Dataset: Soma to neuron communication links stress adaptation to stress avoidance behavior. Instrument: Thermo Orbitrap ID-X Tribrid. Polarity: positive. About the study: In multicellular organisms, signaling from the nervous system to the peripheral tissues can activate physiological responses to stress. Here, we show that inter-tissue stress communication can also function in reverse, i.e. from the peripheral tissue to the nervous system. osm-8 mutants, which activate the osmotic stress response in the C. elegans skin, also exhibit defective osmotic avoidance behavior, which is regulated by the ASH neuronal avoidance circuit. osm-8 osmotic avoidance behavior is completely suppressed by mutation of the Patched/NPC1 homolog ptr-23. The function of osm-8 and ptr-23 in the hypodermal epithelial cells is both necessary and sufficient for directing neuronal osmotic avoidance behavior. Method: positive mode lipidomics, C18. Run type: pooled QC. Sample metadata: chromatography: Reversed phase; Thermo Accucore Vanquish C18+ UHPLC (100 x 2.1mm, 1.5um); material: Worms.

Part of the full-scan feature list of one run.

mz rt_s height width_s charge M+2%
386.2537 373 1.9e5 149 - -
363.2208 373 1.8e5 313 - -
822.5641 375 8.6e5 12 1 -
1206.7495 375 6.2e5 6 2 -
818.5906 375 5.1e5 15 1 -
350.2173 375 4.7e5 160 1 -
380.2278 375 4.7e5 160 - -
774.5275 375 3.8e5 9 1 -
804.8352 375 2.9e5 9 3 -
339.1413 375 2.7e5 17 - -
329.1569 375 2.6e5 21 - -
357.1519 375 2.6e5 11 - -
341.1569 375 2.6e5 24 - -
476.2852 375 2.6e5 193 - -
478.3009 375 2.5e5 160 - -
383.1676 375 2.1e5 23 - -
345.1519 375 2.0e5 12 - -
406.2798 375 2.0e5 158 - -
415.1937 375 1.7e5 11 - -
422.2384 375 1.7e5 161 - -
403.1937 375 1.6e5 12 - -
419.3495 376 5.9e5 8 1 -
364.2329 376 5.7e5 161 - -
442.4253 376 5.1e5 8 1 -
383.3307 376 4.4e5 11 1 -
404.2641 376 4.3e5 163 - -
319.3359 376 3.3e5 9 - -
810.5043 376 3.2e5 11 1 -
806.5325 376 2.9e5 9 1 -
397.1832 376 2.6e5 12 - -
438.2696 376 2.2e5 160 - -
874.5564 376 2.2e5 8 - -
367.1726 376 2.1e5 20 - -
960.1121 376 2.0e5 9 2 -
424.2540 376 2.0e5 138 - -
480.2801 376 1.9e5 149 - -
443.2249 376 1.8e5 18 - -
283.1150 376 1.8e5 20 - -
297.1305 376 1.7e5 8 - -
504.3164 376 1.7e5 158 - -
355.1728 376 1.7e5 18 - -
825.5262 376 1.7e5 6 - -
411.1988 376 1.5e5 18 - -
271.1148 376 1.5e5 132 - -
604.1292 376 1.5e5 11 - -
852.5746 378 1.2e6 9 1 17
434.2746 378 2.9e5 146 - -
368.2278 378 2.0e5 23 - -
834.5641 379 6.4e5 8 1 -
786.5061 379 2.1e5 9 - -
804.5748 381 3.1e5 14 1 -
376.2693 381 1.7e5 160 - -
419.3154 382 3.0e5 26 - -
748.4908 382 2.1e5 6 - -
834.5275 382 1.4e5 8 - -
738.5067 384 1.7e6 14 1 10
700.4911 384 1.5e5 29 - -
448.2904 386 4.0e5 160 - -
488.3945 386 3.4e5 15 1 -
465.3182 386 3.2e5 17 1 -
818.4963 386 1.5e5 6 - -
460.3631 387 1.4e6 41 1 -
758.4750 387 6.2e5 8 1 20
312.3260 387 3.8e5 8 - -
842.5901 387 3.3e5 11 1 -
330.1911 387 2.2e5 170 - -
411.3833 387 1.8e5 6 - -
798.5041 389 6.9e5 9 1 -
486.4516 389 6.5e5 6 - -
812.5433 389 2.4e5 11 1 -
802.5955 389 2.2e5 14 1 -
756.5174 389 2.1e5 9 1 -
538.3865 390 3.3e5 8 - -
814.5596 390 2.6e5 8 1 -
885.5938 392 1.6e6 15 1 -
688.4909 392 3.2e5 11 1 -
913.6425 393 2.9e5 14 1 -
845.5118 393 2.8e5 11 - -
385.3310 393 2.1e5 11 - -
1261.2869 393 1.8e5 11 2 -
838.5585 395 9.9e5 11 1 -
338.3415 395 3.7e5 6 - -
864.4942 395 3.5e5 15 1 -
927.6584 395 2.2e5 12 - -
928.6606 395 2.2e5 9 - -
1250.2942 396 5.1e5 11 2 -
943.6525 396 3.4e5 12 1 -
774.5061 396 3.1e5 11 - -
825.8951 396 2.0e5 9 - -
827.1701 396 1.7e5 8 - -
1268.2649 396 1.6e5 8 - -
855.5936 396 1.5e5 18 - -
383.3882 398 1.2e6 8 1 -
826.4711 398 7.0e5 11 1 -
837.5281 398 6.9e5 14 2 -
826.6334 398 3.6e5 9 - -
432.7461 398 2.3e5 11 - -
849.0215 399 2.5e5 14 - -
810.5282 399 1.9e5 8 - -
854.9966 399 1.5e5 6 - -
942.4791 399 1.4e5 11 - -
854.5900 401 3.6e5 11 - -
875.5378 401 2.2e5 8 2 -
676.4906 402 3.1e5 8 - -
810.5635 402 2.7e5 17 1 -
776.5430 402 2.1e5 17 - -
796.5479 404 1.9e5 11 1 -
836.5790 404 1.8e5 15 - -
774.5277 404 1.8e5 11 - -
470.4199 404 1.6e5 6 - -
492.2801 404 1.6e5 20 - -
841.5770 404 1.6e5 9 - -
786.5639 405 1.2e6 9 1 -
820.5482 405 5.6e5 9 1 -
823.5670 405 4.1e5 14 - -
352.2327 405 2.4e5 23 - -
506.3321 405 1.7e5 20 - -
853.5770 405 1.6e5 15 - -
829.5827 407 4.3e5 8 - -
413.2659 407 3.1e5 20 1 -
726.5065 408 1.5e6 11 1 13
478.3007 408 1.7e5 21 - -
390.2484 410 3.9e5 23 - -
488.3943 410 2.4e5 17 1 -
464.2851 410 2.2e5 35 - -
955.6106 410 1.9e5 9 3 -
437.3453 410 1.7e5 20 - -
1433.4129 410 1.7e5 12 - -
422.2746 410 1.7e5 21 - -
294.1909 410 1.6e5 18 - -
465.3180 410 1.5e5 15 - -
714.5064 411 8.1e5 23 1 11
830.5895 411 7.5e5 12 1 -
346.2222 411 4.4e5 38 - -
834.5041 411 2.5e5 9 1 -
808.5475 411 2.3e5 14 1 -
870.5748 411 1.7e5 8 - -
836.5194 413 6.0e5 9 1 -
774.5050 413 4.3e5 11 1 -
408.2589 413 3.1e5 23 - -
872.5902 413 2.2e5 8 1 -
316.1753 413 2.1e5 85 - -
384.3834 415 3.4e5 17 - -
348.2379 415 2.1e5 36 - -
744.5174 415 1.6e5 14 - -
776.2320 415 1.6e5 11 - -
446.3109 415 1.4e5 23 - -
376.2328 416 3.9e5 38 - -
448.2902 416 3.3e5 38 - -
842.5901 416 3.0e5 11 1 -
290.1960 416 1.8e5 24 - -
318.2273 416 1.5e5 24 - -
446.3625 418 2.7e5 6 - -
762.5639 418 1.7e5 12 1 -
794.4955 421 1.7e5 8 1 -
826.5597 421 1.6e5 8 1 -
802.4738 422 2.7e5 12 1 -
840.4932 422 2.3e5 17 1 -
825.0213 422 2.2e5 11 - -
1214.2934 422 1.7e5 6 2 -
903.6572 422 1.6e5 6 - -
919.6526 422 1.6e5 8 1 -
702.5063 424 1.1e6 9 1 14
1241.9403 424 9.1e5 6 1 38
814.0293 424 3.0e5 8 - -
798.5276 424 2.9e5 9 - -
889.6429 424 2.0e5 17 1 -
906.5225 424 1.7e5 11 1 -
717.4608 424 1.5e5 12 - -
802.4982 425 3.8e5 18 1 -
956.2787 425 2.2e5 12 - -
253.1797 427 1.5e5 36 - -
758.5325 428 2.8e5 11 1 -
780.5168 428 2.7e5 8 1 -
257.1383 428 1.6e5 59 - -
386.2537 428 1.5e5 12 - -
406.2433 430 4.4e5 38 - -
350.2172 430 3.6e5 11 - -
334.2223 430 2.9e5 9 - -
392.2641 430 2.4e5 11 - -
852.5743 430 2.2e5 14 1 -
434.2746 430 2.2e5 11 - -
478.3889 430 1.8e5 9 - -
422.3992 430 1.7e5 6 - -
1348.8402 430 1.7e5 9 2 -
330.1909 430 1.7e5 38 - -
778.5576 430 1.7e5 9 - -
460.2903 430 1.6e5 35 - -
416.2641 430 1.5e5 8 - -
402.2848 430 1.5e5 12 - -
812.5198 431 7.7e5 11 - -
750.5068 431 3.8e5 9 1 -
466.4253 431 3.1e5 8 - -
774.5640 431 2.3e5 9 1 -
675.1746 431 1.8e5 9 - -
826.5947 431 1.5e5 12 1 -
848.5914 433 4.1e5 11 1 -
427.3781 434 2.7e5 8 - -
816.5541 436 5.4e5 9 1 16
866.5100 436 4.2e5 11 1 -
712.4907 436 2.7e5 6 - -
916.6622 436 1.5e5 11 - -
828.6345 436 1.5e5 9 - -
800.5801 437 1.2e6 9 1 -
839.5427 437 4.5e5 9 2 -
1253.3186 437 2.6e5 9 2 -
832.6049 437 2.2e5 15 1 -
825.5827 437 1.8e5 30 - -
1264.8112 437 1.7e5 8 - -
932.5390 437 1.7e5 12 1 -
848.0287 437 1.6e5 6 - -
828.5943 439 1.1e6 11 1 -
828.5013 439 1.0e6 11 1 -
828.6197 439 4.3e5 8 - -
798.5287 439 2.4e5 8 1 -
945.6693 439 2.4e5 11 1 -
828.4721 439 2.3e5 12 - -
851.0355 439 2.1e5 11 - -
929.6754 439 1.8e5 11 1 -
788.5224 440 1.2e6 9 1 -
484.4358 440 8.5e5 8 1 -
414.4304 440 8.2e5 8 1 -
915.6592 440 2.6e5 12 - -
448.2540 440 2.1e5 36 - -
707.5936 440 1.6e5 6 - -
419.3859 442 1.2e6 6 1 -
442.4618 442 7.9e5 6 1 -
371.3056 442 7.5e5 14 1 -
361.3829 442 6.4e5 8 1 -
584.4520 442 4.5e5 8 1 -
874.5438 442 2.4e5 6 - -
818.5917 442 2.1e5 8 1 -
440.4462 442 2.0e5 8 - -
413.2660 443 3.1e5 17 1 -
388.2330 443 1.9e5 21 - -
763.5076 443 1.8e5 17 - -
399.3832 445 9.1e5 8 1 -
883.5324 445 2.7e5 8 1 -
352.2329 445 2.5e5 15 - -
360.2380 445 2.4e5 20 - -
905.5149 445 2.3e5 6 - -
462.2696 445 1.8e5 56 - -
928.5905 445 1.7e5 9 - -
774.5042 446 1.7e6 9 1 -
810.5763 446 7.7e5 8 1 -
436.3420 446 5.7e5 17 1 -
420.2591 446 3.9e5 38 1 -
334.2224 446 3.0e5 17 - -
916.5476 446 2.6e5 6 1 -
888.5167 446 2.4e5 8 1 -
623.5033 446 1.5e5 6 - -
702.5067 448 1.0e6 9 1 7
690.5068 448 4.2e5 12 1 -
350.2173 448 3.3e5 18 - -
760.5483 448 3.2e5 9 1 -
397.3212 448 1.5e5 9 - -
404.2641 449 3.6e5 17 - -
408.2591 449 3.3e5 15 - -
366.3730 449 3.3e5 11 1 -
800.5197 452 1.7e6 14 1 10
722.4754 452 4.3e5 6 1 -
778.5001 452 1.9e5 11 - -
836.5915 454 7.7e5 12 1 21
788.5792 454 3.1e5 20 1 22
840.5743 454 2.0e5 9 1 -
814.5375 456 7.5e5 11 1 -
776.5230 456 3.3e5 12 - -
838.5349 456 3.0e5 14 - -
812.5807 456 2.8e5 21 - -
874.6070 456 2.1e5 11 1 -
852.5737 457 5.4e5 11 1 -
828.5114 457 4.1e5 11 1 -
886.3993 457 2.1e5 9 1 -
866.5098 459 2.7e5 11 1 -
778.4903 459 2.3e5 12 - -
829.5045 460 4.5e5 9 - -
839.5400 460 3.4e5 12 2 -
945.6690 460 2.2e5 9 1 -
678.5065 460 1.8e5 9 - -
915.6586 460 1.8e5 11 1 -
929.6749 460 1.8e5 8 1 -
851.0350 460 1.6e5 9 - -
825.5274 460 1.5e5 9 2 -
758.5329 462 2.3e5 9 1 -
760.5480 465 3.1e5 8 1 -
388.2692 465 2.3e5 17 - -
738.5061 466 3.3e5 18 1 -
413.2661 466 2.5e5 14 - -
320.2066 466 2.5e5 79 - -
782.5320 466 1.5e5 9 1 -
698.4988 468 1.4e6 8 1 -
670.4677 468 1.4e6 8 1 -
711.4943 468 6.5e5 8 1 -
364.2329 468 4.2e5 14 - -
392.2642 468 2.4e5 14 - -
736.4916 468 2.1e5 11 1 -
1456.9883 468 2.1e5 6 1 -
740.5455 468 1.9e5 8 - -
808.4876 468 1.5e5 6 - -
854.5687 469 9.2e5 9 1 18
690.5065 469 5.4e5 12 1 10
436.3420 469 5.0e5 14 - -
348.2379 469 2.2e5 17 - -
432.2954 469 2.2e5 18 - -
809.5443 469 1.7e5 6 - -
406.2797 469 1.5e5 14 - -
378.2485 469 1.5e5 14 - -
812.5435 471 4.3e5 8 1 -
446.2746 471 1.9e5 17 - -
418.2798 471 1.8e5 15 - -
834.5635 472 2.6e5 8 1 -
698.4758 472 2.1e5 15 - -
764.5229 474 3.0e5 14 - -
724.5144 474 3.0e5 8 1 -
1483.0025 475 2.2e5 8 1 65
750.5025 475 1.5e5 11 1 -
710.4753 477 1.3e6 8 1 10
815.5419 477 6.0e5 11 2 -
696.4833 477 5.4e5 9 1 -
814.5361 477 4.9e5 11 - -
805.5960 477 4.2e5 14 - -
891.6566 477 2.6e5 15 1 -
1217.3172 477 2.6e5 9 2 -
707.5689 477 2.2e5 8 1 -
1228.8117 477 1.7e5 8 - -
827.0380 477 1.7e5 12 - -
888.5596 477 1.5e5 6 - -
804.6163 478 4.8e5 12 - -
842.5100 478 2.4e5 15 1 -
908.5394 478 1.8e5 17 1 -
921.6682 478 1.8e5 14 1 -
905.6729 478 1.5e5 14 1 -
804.6301 480 1.6e5 20 - -
852.5519 481 3.3e5 14 1 -
888.6227 481 2.0e5 14 1 -
805.6205 483 2.3e5 9 - -
804.4615 483 1.7e5 14 - -
1198.3098 483 1.6e5 11 2 -
766.4914 484 8.1e5 9 1 -
766.5007 484 4.6e5 11 - -
796.5361 484 2.6e5 11 2 -
354.3729 484 2.6e5 8 - -
766.5966 484 2.3e5 14 - -
1179.3023 484 2.0e5 8 2 -
1482.0522 486 3.9e5 8 1 40
853.6440 486 1.7e5 11 - -
778.0284 486 1.5e5 6 - -
839.5545 489 6.6e5 8 1 -
736.4915 489 5.3e5 9 1 -
812.5910 489 3.5e5 8 1 -
802.5964 489 2.7e5 14 1 -
776.5196 490 7.8e5 9 1 -
786.5067 490 6.8e5 8 1 -
686.4752 490 2.9e5 8 1 -
705.5541 492 5.4e5 8 1 -
288.2532 492 3.0e5 46 - -
418.2798 492 1.6e5 21 - -
413.2661 494 3.9e5 15 1 -
420.2591 494 3.5e5 21 1 -
393.4091 494 2.8e5 6 - -
836.5790 494 2.6e5 9 1 -
309.3264 494 1.6e5 12 - -
439.4145 494 1.5e5 8 - -
411.4195 494 1.5e5 6 - -
435.3807 495 8.1e5 9 1 -
362.2173 495 7.5e5 44 - -
395.3882 495 5.5e5 9 1 -
888.5592 495 4.6e5 8 1 20
796.5121 495 4.0e5 9 1 -
350.2172 495 3.4e5 21 - -
678.5067 495 3.4e5 9 1 -
464.2852 495 1.9e5 20 - -
352.2329 495 1.9e5 20 - -
430.4253 495 1.7e5 8 - -
436.3420 497 5.9e5 17 1 -
404.2642 497 3.1e5 23 1 -
334.2223 497 2.7e5 21 - -
436.2539 497 2.5e5 43 - -
462.3059 497 2.0e5 18 - -
344.2067 497 1.9e5 24 - -
780.5158 497 1.6e5 8 - -
802.5354 498 1.6e6 14 1 -
823.6039 498 7.5e5 8 1 -
765.5235 498 3.5e5 9 - -
724.4907 498 3.0e5 9 - -
283.1540 498 1.9e5 106 - -
430.2798 498 1.6e5 23 - -
364.2329 500 3.6e5 24 - -
390.2486 500 3.3e5 23 - -
448.2904 500 2.8e5 20 1 -
408.2591 500 2.7e5 21 - -
718.6192 500 2.5e5 9 1 -
392.2643 500 2.3e5 20 - -
360.2380 500 2.3e5 27 - -
388.2330 500 1.7e5 43 - -
476.2851 500 1.7e5 26 - -
712.4913 500 1.5e5 9 1 -
812.5198 501 3.1e5 11 1 -
848.5907 501 1.9e5 9 1 -
318.2274 501 1.5e5 23 - -
